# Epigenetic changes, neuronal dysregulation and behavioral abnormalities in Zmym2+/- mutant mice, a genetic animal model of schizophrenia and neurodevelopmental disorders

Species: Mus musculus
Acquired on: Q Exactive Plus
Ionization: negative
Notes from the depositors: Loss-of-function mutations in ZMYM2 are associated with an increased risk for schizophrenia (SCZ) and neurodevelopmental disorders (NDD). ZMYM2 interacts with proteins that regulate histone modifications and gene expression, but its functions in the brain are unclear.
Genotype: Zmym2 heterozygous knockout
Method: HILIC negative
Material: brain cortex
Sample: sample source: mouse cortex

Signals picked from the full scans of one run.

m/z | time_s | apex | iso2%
174.013 | 296 | 6.0e5 | -
129.020 | 296 | 4.5e5 | -
101.024 | 296 | 1.8e5 | -
76.970 | 296 | 1.1e6 | -
108.996 | 296 | 3.0e5 | -
204.971 | 296 | 1.9e5 | -
146.046 | 297 | 6.0e5 | -
124.007 | 297 | 1.2e5 | -
102.056 | 297 | 4.2e5 | -
130.087 | 297 | 2.1e5 | -
168.028 | 297 | 1.6e5 | -
76.970 | 297 | 1.1e6 | -
94.981 | 297 | 8.6e5 | -
99.009 | 298 | 1.1e6 | -
146.966 | 298 | 7.7e5 | -
71.014 | 298 | 6.8e5 | -
257.987 | 298 | 6.7e5 | -
124.999 | 298 | 5.9e5 | -
122.976 | 298 | 2.7e5 | -
75.009 | 298 | 1.4e5 | -
129.019 | 298 | 4.9e5 | -
101.024 | 298 | 1.6e5 | -
122.976 | 299 | 2.2e5 | -
88.040 | 300 | 4.5e5 | -
76.970 | 300 | 1.0e6 | -
129.019 | 300 | 4.6e5 | -
332.035 | 300 | 1.3e5 | -
75.009 | 301 | 1.3e5 | -
231.024 | 301 | 6.8e5 | -
73.030 | 301 | 2.6e5 | -
250.031 | 301 | 7.7e5 | -
550.062 | 302 | 2.7e5 | -
528.080 | 302 | 3.2e5 | -
98.025 | 302 | 1.1e5 | -
167.021 | 303 | 1.2e6 | -
103.004 | 303 | 1.6e5 | -
359.046 | 303 | 1.2e6 | -
71.014 | 304 | 9.0e5 | -
123.992 | 304 | 5.5e5 | -
458.161 | 304 | 1.2e5 | -
